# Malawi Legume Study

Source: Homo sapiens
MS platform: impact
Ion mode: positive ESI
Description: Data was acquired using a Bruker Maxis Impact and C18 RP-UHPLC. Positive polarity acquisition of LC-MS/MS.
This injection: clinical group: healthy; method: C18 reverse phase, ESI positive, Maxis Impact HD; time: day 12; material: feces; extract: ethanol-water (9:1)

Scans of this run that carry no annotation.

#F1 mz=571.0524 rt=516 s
80.947 = 14
154.107 = 8
283.263 = 15
284.293 = 23
285.810 = 8
306.900 = 10
311.306 = 12
312.331 = 31
340.276 = 8
342.772 = 11
346.714 = 10
402.746 = 13
502.319 = 9
541.761 = 8
567.575 = 9
568.479 = 10
568.567 = 73
571.055 = 100

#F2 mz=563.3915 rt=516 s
184.891 = 15
186.128 = 7
281.296 = 13
282.280 = 100
283.281 = 8
284.823 = 7
299.302 = 11
309.323 = 16
310.311 = 61
311.311 = 8
327.338 = 7
329.210 = 8
346.782 = 9
351.146 = 7
560.525 = 13
561.299 = 9
561.336 = 12
561.527 = 10

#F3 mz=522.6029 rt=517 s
82.947 = 6
84.080 = 6
140.070 = 6
140.971 = 5
155.177 = 6
167.064 = 7
184.885 = 10
190.900 = 28
208.914 = 5
216.923 = 8
259.130 = 7
270.319 = 7
311.314 = 6
352.797 = 5
382.991 = 6
435.509 = 10
455.274 = 6
522.598 = 100

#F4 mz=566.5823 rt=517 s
82.036 = 8
90.979 = 8
165.149 = 6
226.951 = 7
281.290 = 13
282.279 = 100
283.286 = 20
284.290 = 8
299.306 = 11
309.328 = 23
310.311 = 61
311.316 = 15
312.293 = 6
312.349 = 6
327.337 = 21
352.798 = 6
358.135 = 6
563.383 = 7

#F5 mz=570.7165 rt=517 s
101.054 = 8
175.132 = 8
256.894 = 6
264.930 = 5
283.267 = 16
284.293 = 14
311.303 = 7
312.298 = 7
312.331 = 19
331.342 = 5
336.937 = 5
401.735 = 5
535.031 = 5
551.303 = 8
567.560 = 11
568.378 = 5
568.570 = 88
570.723 = 100

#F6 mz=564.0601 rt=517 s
161.007 = 7
177.058 = 7
184.887 = 11
244.166 = 8
281.295 = 25
282.210 = 7
282.278 = 100
282.810 = 8
283.263 = 13
299.305 = 13
309.335 = 16
310.313 = 62
311.311 = 9
314.335 = 7
328.893 = 7
354.796 = 7
383.932 = 9
496.345 = 7

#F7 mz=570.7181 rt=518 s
244.159 = 4
282.923 = 3
283.258 = 7
285.301 = 4
311.305 = 12
312.333 = 7
331.224 = 3
344.779 = 5
400.246 = 3
403.132 = 3
419.033 = 4
424.733 = 3
526.679 = 4
534.073 = 3
544.131 = 3
568.365 = 3
568.568 = 46
570.723 = 100

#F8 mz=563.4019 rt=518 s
90.975 = 10
157.101 = 10
158.961 = 10
184.984 = 16
215.108 = 9
226.952 = 13
233.173 = 10
259.716 = 15
281.293 = 31
282.279 = 96
299.305 = 25
309.324 = 19
310.309 = 100
311.298 = 11
327.336 = 28
560.521 = 40
561.323 = 10
561.524 = 18

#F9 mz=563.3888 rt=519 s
80.948 = 12
90.976 = 8
215.150 = 8
226.955 = 10
281.297 = 19
282.279 = 85
283.285 = 29
299.301 = 18
309.326 = 18
310.310 = 100
311.314 = 40
327.332 = 19
446.714 = 8
560.520 = 25
561.330 = 33
561.383 = 17
561.526 = 25
563.386 = 23

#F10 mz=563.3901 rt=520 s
175.132 = 9
184.892 = 9
226.950 = 9
281.298 = 12
282.282 = 73
283.281 = 16
284.815 = 11
299.307 = 32
300.301 = 8
309.328 = 19
310.309 = 100
311.315 = 22
327.335 = 9
560.442 = 8
560.518 = 31
561.341 = 11
561.405 = 12
561.524 = 23

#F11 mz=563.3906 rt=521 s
81.034 = 17
97.860 = 10
117.096 = 14
158.963 = 11
215.148 = 20
244.173 = 10
282.280 = 94
283.284 = 34
284.806 = 10
299.306 = 13
309.327 = 48
310.305 = 100
311.317 = 19
327.335 = 34
560.520 = 62
561.350 = 21
561.376 = 18
563.384 = 28

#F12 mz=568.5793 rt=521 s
184.883 = 18
281.294 = 22
282.279 = 100
283.269 = 16
284.297 = 27
284.818 = 13
299.306 = 16
309.323 = 19
310.311 = 77
311.319 = 24
312.329 = 26
328.337 = 10
342.773 = 10
352.799 = 10
501.476 = 10
565.568 = 37
566.570 = 73
566.618 = 12
